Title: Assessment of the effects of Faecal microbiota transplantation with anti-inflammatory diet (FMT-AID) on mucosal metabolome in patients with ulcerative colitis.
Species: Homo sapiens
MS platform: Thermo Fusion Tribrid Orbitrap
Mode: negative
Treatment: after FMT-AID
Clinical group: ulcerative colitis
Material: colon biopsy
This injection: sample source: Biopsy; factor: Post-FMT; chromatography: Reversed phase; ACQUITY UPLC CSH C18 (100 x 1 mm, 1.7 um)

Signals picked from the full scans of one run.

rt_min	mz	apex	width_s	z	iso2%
9.18	501.210	6.2e4	11	-	-
9.18	316.948	5.6e4	50	-	-
9.18	304.046	5.4e4	59	-	-
9.18	407.280	5.1e4	9	-	-
9.18	625.262	3.6e4	9	-	-
9.18	260.916	3.4e4	78	-	-
9.18	335.142	3.2e4	9	-	-
9.18	231.052	3.1e4	94	-	-
9.18	322.115	2.9e4	154	-	-
9.18	383.208	2.6e4	11	-	-
9.18	211.134	2.5e4	18	-	-
9.18	363.145	2.3e4	16	-	-
9.18	449.276	2.0e4	7	-	-
9.18	353.197	1.9e4	18	-	-
9.18	336.145	1.4e4	12	-	-
9.18	315.181	1.2e4	47	-	-
9.18	362.161	1.2e4	11	-	-
9.18	299.919	1.1e4	67	-	-
9.18	396.891	1.1e4	47	-	-
9.21	393.167	8.9e4	7	-	-
9.21	317.197	7.4e4	6	-	-
9.21	414.232	6.8e4	7	1	-
9.21	241.145	6.0e4	12	-	-
9.21	146.923	4.6e4	130	-	-
9.21	199.134	4.0e4	7	-	-
9.21	225.150	3.8e4	9	-	-
9.21	129.976	3.6e4	78	-	-
9.21	259.155	2.9e4	11	-	-
9.21	257.082	2.4e4	11	-	-
9.21	257.176	1.8e4	27	-	-
9.21	359.208	1.7e4	15	-	-
9.21	226.966	1.7e4	89	-	-
9.21	217.145	1.3e4	11	-	-
9.21	401.255	1.3e4	12	-	-
9.24	278.153	8.2e4	5	-	-
9.24	289.106	6.5e4	7	-	-
9.24	357.093	4.1e4	7	-	-
9.24	411.239	3.9e4	16	-	-
9.24	357.062	3.6e4	7	-	-
9.24	293.119	2.4e4	9	-	-
9.24	254.013	2.3e4	62	-	-
9.24	173.926	2.3e4	87	-	-
9.24	315.135	2.3e4	9	-	-
9.24	221.118	2.0e4	16	-	-
9.24	502.245	1.6e4	9	-	-
9.24	465.318	1.2e4	32	-	-
9.24	208.007	1.2e4	48	-	-
9.24	471.243	1.2e4	28	-	-
9.24	453.232	1.2e4	23	-	-
9.27	249.113	1.5e5	9	-	-
9.27	349.202	1.0e5	11	1	-
9.27	431.229	7.7e4	9	-	-
9.27	345.228	7.3e4	9	-	-
9.27	399.203	4.4e4	7	-	-
9.27	273.171	3.2e4	11	-	-
9.27	335.102	2.8e4	9	-	-
9.27	297.135	2.7e4	9	-	-
9.27	437.216	2.3e4	11	-	-
9.27	271.192	2.0e4	11	-	-
9.27	279.124	1.8e4	11	-	-
9.27	188.952	1.8e4	14	-	-
9.27	283.119	1.7e4	7	-	-
9.27	413.255	1.6e4	25	-	-
9.27	344.244	1.4e4	12	-	-
9.27	405.205	1.3e4	9	-	-
9.27	395.206	1.2e4	9	-	-
9.27	341.161	1.1e4	14	-	-
9.27	552.367	1.1e4	21	-	-
9.27	190.949	1.1e4	11	-	-
9.30	327.218	1.2e5	12	1	-
9.30	286.203	1.2e5	11	-	-
9.30	750.220	5.5e4	9	1	-
9.30	294.184	4.6e4	7	-	-
9.30	393.228	4.4e4	18	1	-
9.30	403.270	3.7e4	11	-	-
9.30	271.155	3.0e4	11	-	-
9.30	230.997	2.6e4	69	-	-
9.30	299.186	2.1e4	44	-	-
9.30	473.182	2.1e4	9	-	-
9.30	148.919	1.9e4	85	-	-
9.30	301.166	1.8e4	10	-	-
9.30	129.936	1.6e4	91	-	-
9.30	337.166	1.2e4	21	-	-
9.30	302.634	1.1e4	8	-	-
9.30	118.933	9.9e3	30	-	-
9.30	394.891	9.7e3	23	-	-
9.33	383.244	1.2e5	12	1	-
9.33	177.092	4.9e4	11	-	-
9.33	209.155	4.4e4	8	-	-
9.33	235.098	3.8e4	11	-	-
9.33	279.160	3.7e4	8	-	-
9.33	213.964	2.7e4	66	-	-
9.33	257.140	2.0e4	69	-	-
9.33	565.339	1.6e4	7	-	-
9.33	465.224	1.1e4	9	-	-
9.33	339.182	1.1e4	8	-	-
9.36	333.207	1.6e5	10	-	-
9.36	315.197	7.6e4	5	-	-
9.36	599.321	7.2e4	21	-	-
9.36	244.062	4.7e4	21	-	-
9.36	426.226	4.4e4	21	-	-
9.36	284.093	4.1e4	23	-	-
9.36	331.249	3.5e4	10	-	-
9.36	447.135	3.1e4	41	-	-
9.36	397.221	2.5e4	10	-	-
9.36	143.071	2.2e4	66	-	-
9.36	189.128	1.9e4	7	-	-
9.36	277.040	1.8e4	21	-	-
9.36	263.129	1.2e4	21	-	-
9.36	484.276	1.2e4	14	-	-
9.36	826.562	1.1e4	8	-	-
9.36	212.002	1.0e4	69	-	-
9.38	646.189	1.4e5	7	1	-
9.38	462.299	8.1e4	28	1	-
9.38	464.315	5.0e4	25	-	-
9.38	301.202	4.8e4	9	-	-
9.38	804.577	3.8e4	19	-	-
9.38	187.007	3.5e4	91	-	-
9.38	381.229	3.5e4	9	-	-
9.38	293.180	3.2e4	27	-	-
9.38	209.082	3.1e4	9	-	-
9.38	133.923	2.9e4	162	-	-
9.38	507.273	2.5e4	23	-	-
9.38	233.118	2.3e4	12	-	-
9.38	273.088	1.5e4	21	-	-
9.38	588.331	1.4e4	7	-	-
9.38	246.041	1.3e4	46	-	-
9.38	329.197	1.2e4	9	-	-
9.38	802.561	1.2e4	16	-	-
9.38	528.310	1.1e4	18	-	-
9.38	429.250	1.1e4	11	-	-
9.38	238.072	1.1e4	7	-	-
9.41	467.240	4.2e4	5	-	-
9.41	307.155	2.6e4	7	-	-
9.41	421.222	2.4e4	7	-	-
9.41	247.171	2.4e4	11	-	-
9.41	495.253	2.1e4	12	-	-
9.41	399.239	1.8e4	9	-	-
9.44	420.231	1.4e5	7	-	-
9.44	420.157	8.7e4	7	-	-
9.44	227.048	6.3e4	7	-	-
9.44	173.538	5.4e4	16	-	-
9.44	403.189	4.3e4	9	-	-
9.44	430.208	3.2e4	9	-	-
9.44	229.045	2.1e4	7	-	-
9.44	239.060	1.7e4	16	-	-
9.47	420.267	1.5e5	11	1	-
9.47	420.272	8.9e4	11	-	-
9.47	420.264	6.1e4	9	-	-
9.47	420.277	4.3e4	9	-	-
9.47	394.297	3.4e4	7	-	-
9.47	105.188	2.3e4	7	-	-
9.47	258.916	2.2e4	85	-	-
9.47	105.313	1.6e4	7	-	-
9.50	187.134	1.4e5	9	-	-
9.50	256.192	1.0e5	7	-	-
9.50	251.114	8.3e4	7	-	-
9.50	207.139	7.9e4	9	-	-
9.50	795.505	4.6e4	7	1	-
9.50	191.108	4.2e4	9	-	-
9.50	105.062	3.5e4	11	-	-
9.50	422.554	3.2e4	7	-	-
9.50	374.326	1.5e4	7	-	-
9.50	358.213	1.3e4	7	-	-
9.53	311.186	1.2e5	9	1	-
9.53	464.277	7.1e4	12	1	-
9.53	315.181	6.0e4	9	-	-
9.53	420.327	2.1e4	5	-	-
9.53	472.221	1.3e4	7	-	-
9.56	492.181	9.6e4	14	1	-
9.56	785.475	7.7e4	11	-	-
9.56	686.421	4.8e4	14	1	-
9.56	700.437	4.7e4	14	1	-
9.56	255.080	3.0e4	7	-	-
9.56	714.453	2.3e4	14	-	-
9.56	640.401	2.1e4	11	-	-
9.56	787.472	2.0e4	11	1	-
9.56	672.405	1.8e4	9	-	-
9.56	504.309	1.1e4	12	-	-
9.59	221.155	1.1e5	7	-	-
9.59	377.158	7.7e4	7	-	-
9.59	227.129	7.7e4	12	-	-
9.59	329.153	7.0e4	9	-	-
9.59	210.077	4.9e4	7	-	-
9.59	209.155	4.5e4	9	-	-
9.59	355.176	3.7e4	9	-	-
9.59	220.147	3.2e4	7	-	-
9.59	527.226	3.2e4	7	-	-
9.59	195.139	2.9e4	7	-	-
9.59	356.172	2.7e4	7	-	-
9.59	504.202	2.5e4	9	-	-
9.59	331.150	2.3e4	7	-	-
9.59	287.187	2.2e4	11	-	-
9.59	217.145	1.4e4	11	-	-
9.59	323.186	1.1e4	7	-	-
9.62	453.286	1.1e5	11	1	-
9.62	315.197	7.2e4	7	-	-
9.62	417.073	6.7e4	11	1	-
9.62	407.280	6.5e4	7	-	-
9.62	301.156	5.1e4	7	-	-
9.62	401.194	4.2e4	7	-	-
9.62	397.260	2.7e4	18	-	-
9.62	279.160	2.2e4	12	-	-
9.62	337.166	2.0e4	12	-	-
9.62	337.202	2.0e4	9	-	-
9.62	338.234	1.9e4	12	-	-
9.62	568.266	1.3e4	12	-	-
9.62	365.141	1.0e4	34	-	-
9.65	462.299	8.1e4	18	-	-
9.65	636.350	6.4e4	25	1	-
9.65	377.233	6.4e4	21	1	-
9.65	255.160	6.3e4	11	-	-
9.65	325.202	5.8e4	9	-	-
9.65	339.182	4.4e4	11	-	-
9.65	280.083	4.3e4	7	-	-
9.65	416.248	2.6e4	9	-	-
9.65	394.206	1.9e4	7	-	-
9.65	329.197	1.5e4	14	-	-
9.65	502.285	1.2e4	9	-	-
9.65	147.030	1.1e4	9	-	-
9.65	537.326	9.7e3	12	-	-
9.68	215.129	1.0e5	7	-	-
9.68	271.073	1.0e5	30	1	-
9.68	335.187	8.9e4	7	-	-
9.68	451.270	7.2e4	11	-	-
9.68	355.249	4.7e4	18	-	-
9.68	349.202	4.5e4	25	-	-
9.68	317.176	4.2e4	7	-	-
9.68	307.155	3.2e4	14	-	-
9.68	267.160	2.2e4	29	-	-
9.68	423.275	1.3e4	14	-	-
9.68	498.263	1.0e4	7	-	-
9.71	263.165	1.5e5	9	1	-
9.71	467.265	1.2e5	7	-	-
9.71	190.928	7.7e4	101	-	-
9.71	413.217	7.2e4	7	-	-
9.71	405.265	7.0e4	9	-	-
9.71	343.140	6.4e4	9	-	-
9.71	207.012	6.1e4	87	-	-
9.71	399.202	4.5e4	7	-	-
9.71	259.192	4.4e4	11	-	-
9.71	146.938	3.9e4	94	-	-
9.71	491.229	3.6e4	7	-	-
9.71	483.333	2.7e4	9	-	-
9.71	295.155	2.7e4	9	-	-
9.71	506.325	2.6e4	27	-	-
9.71	357.265	2.6e4	20	-	-
9.71	291.127	2.2e4	68	-	-
9.71	513.344	1.8e4	29	-	-
9.71	475.307	1.7e4	11	-	-
9.71	189.932	1.7e4	126	-	-
9.71	307.192	1.4e4	9	-	-
9.71	326.234	1.4e4	7	-	-
9.71	331.192	1.3e4	23	-	-
9.74	231.160	1.3e5	7	-	-
9.74	110.976	7.7e4	73	-	-
9.74	227.165	7.6e4	11	-	-
9.74	425.302	7.5e4	9	1	-
9.74	375.218	4.1e4	12	-	-
9.74	395.221	3.0e4	20	-	-
9.74	229.181	3.0e4	9	-	-
9.74	377.255	2.7e4	9	-	-
9.74	558.333	2.2e4	23	-	-
9.74	297.171	2.1e4	18	-	-
9.74	327.164	1.9e4	16	-	-
9.74	201.113	1.2e4	23	-	-
9.77	387.195	3.2e4	11	-	-
9.77	525.282	1.4e4	21	-	-
9.77	477.282	1.3e4	18	-	-
9.77	257.140	1.3e4	39	-	-
9.80	535.266	1.7e5	5	-	-
9.80	498.246	1.5e5	7	-	-
9.80	249.150	1.5e5	5	-	-
9.80	257.176	1.4e5	12	-	-
9.80	213.150	5.1e4	9	-	-
9.80	438.232	3.7e4	11	-	-
9.80	321.207	2.3e4	7	-	-
9.80	431.265	1.8e4	16	-	-
9.80	173.118	1.6e4	29	-	-
9.83	435.271	5.8e4	7	-	-
9.83	495.333	4.6e4	18	1	-
9.83	499.328	3.2e4	7	-	-
9.83	202.051	2.4e4	36	-	-
9.86	267.124	1.5e5	7	-	-
9.86	426.217	1.3e5	7	-	-
9.86	359.223	8.8e4	18	1	-
9.86	464.302	7.4e4	5	-	-
9.86	453.235	6.4e4	9	-	-
9.86	249.113	2.5e4	20	-	-
9.86	193.100	1.9e4	34	-	-
9.86	319.191	1.2e4	9	-	-
9.86	339.218	1.1e4	12	-	-
9.89	348.218	1.1e5	7	-	-
9.89	241.145	7.5e4	12	-	-
9.89	311.186	5.2e4	7	-	-
9.89	222.077	4.8e4	7	-	-
9.89	381.265	4.7e4	20	-	-
9.89	451.164	3.0e4	16	-	-
9.89	269.176	2.2e4	29	-	-
9.89	218.963	2.1e4	36	-	-
9.89	366.265	1.6e4	7	-	-
9.89	610.268	1.5e4	12	-	-
9.89	341.161	1.5e4	7	-	-
9.89	283.243	1.3e4	14	-	-
9.89	491.169	1.1e4	9	-	-
9.89	68.996	1.0e4	18	-	-
9.92	278.122	7.9e4	7	-	-
9.92	172.958	3.1e4	20	-	-
9.92	463.307	2.6e4	9	-	-
9.92	432.161	1.8e4	12	-	-
9.92	130.929	1.3e4	85	-	-
9.92	135.030	1.2e4	27	-	-
9.92	303.201	1.1e4	12	-	-
9.95	327.160	1.3e5	7	1	-
9.95	201.150	8.7e4	9	-	-
9.95	371.220	5.8e4	16	1	-
9.95	433.191	4.6e4	16	-	-
9.95	343.213	4.6e4	9	-	-
9.95	678.486	4.2e4	16	1	-
9.95	580.235	4.0e4	21	1	-
9.95	417.073	3.3e4	9	-	-
9.95	616.285	2.1e4	16	-	-
9.95	471.242	1.9e4	64	-	-
9.95	961.629	1.6e4	12	-	-
9.95	453.159	1.4e4	7	-	-
9.95	265.157	1.4e4	27	-	-
9.95	717.438	1.4e4	14	-	-
9.95	359.244	1.3e4	11	-	-
9.95	315.218	1.3e4	21	-	-
9.95	120.077	1.1e4	11	-	-
9.95	305.176	1.1e4	14	-	-
9.98	475.198	1.3e5	9	-	-
9.98	401.149	7.1e4	7	-	-
9.98	403.158	7.1e4	20	1	-
9.98	337.133	6.6e4	7	-	-
9.98	287.223	5.6e4	36	-	-
9.98	488.315	5.4e4	27	1	-
9.98	490.166	3.4e4	20	-	-
9.98	480.289	3.3e4	20	-	-
9.98	300.255	3.2e4	9	-	-
9.98	660.369	2.4e4	21	1	-
9.98	367.249	1.9e4	25	-	-
9.98	131.947	1.6e4	125	-	-
9.98	690.396	1.3e4	7	-	-
9.98	232.932	1.2e4	39	-	-
9.98	155.002	1.2e4	14	-	-
9.98	449.328	1.1e4	11	-	-
10.01	116.921	1.4e5	153	-	-
10.01	239.129	1.1e5	27	1	-
10.01	309.207	9.5e4	9	-	-
10.01	128.950	8.2e4	123	-	-
10.01	99.926	7.8e4	160	-	-
10.01	330.762	7.1e4	5	-	-
10.01	328.764	6.9e4	7	-	-
10.01	113.926	6.4e4	130	-	-
10.01	574.423	6.3e4	39	1	-
10.01	397.061	6.0e4	45	1	-
10.01	556.326	2.8e4	7	-	-
10.01	480.191	2.1e4	20	-	-
10.01	480.426	1.9e4	23	-	-
10.01	303.223	1.9e4	9	-	-
10.01	195.139	1.6e4	27	-	-
10.01	245.176	1.3e4	21	-	-
10.01	511.328	1.2e4	29	-	-
10.01	82.972	1.2e4	18	-	-
10.01	607.474	1.2e4	9	-	-
10.01	510.253	1.2e4	14	-	-
10.01	287.106	1.1e4	12	-	-
10.01	147.030	1.0e4	14	-	-
10.04	215.165	1.7e5	9	-	-
10.04	277.181	1.1e5	11	1	-
10.04	339.166	6.7e4	9	-	-
10.04	98.939	6.3e4	94	-	-
10.04	173.538	6.0e4	14	-	-
10.04	380.281	5.9e4	7	-	-
10.04	132.942	4.2e4	128	-	-
10.04	489.261	2.8e4	11	-	-
10.04	339.210	2.1e4	16	-	-
10.04	255.233	1.7e4	7	-	-
10.04	666.396	1.4e4	9	-	-
10.04	132.948	1.2e4	75	-	-
10.04	130.947	1.2e4	16	-	-
10.04	177.040	1.1e4	18	-	-
10.07	453.333	1.4e5	9	-	-
10.07	275.165	1.1e5	5	-	-
10.07	783.579	6.4e4	9	1	-
10.07	239.165	6.0e4	7	-	-
10.07	383.176	6.0e4	11	-	-
10.07	695.526	5.0e4	11	1	-
10.07	264.088	4.3e4	7	-	-
10.07	766.540	4.1e4	21	1	-
10.07	102.932	3.7e4	121	-	-
10.07	435.296	3.3e4	12	-	-
10.07	540.297	3.2e4	32	1	-
10.07	385.174	3.1e4	9	-	-
10.07	872.604	3.0e4	9	-	-
10.07	341.233	2.0e4	41	-	-
10.07	391.300	1.4e4	9	-	-
10.10	101.934	1.5e5	149	-	-
10.10	491.276	8.5e4	5	-	-
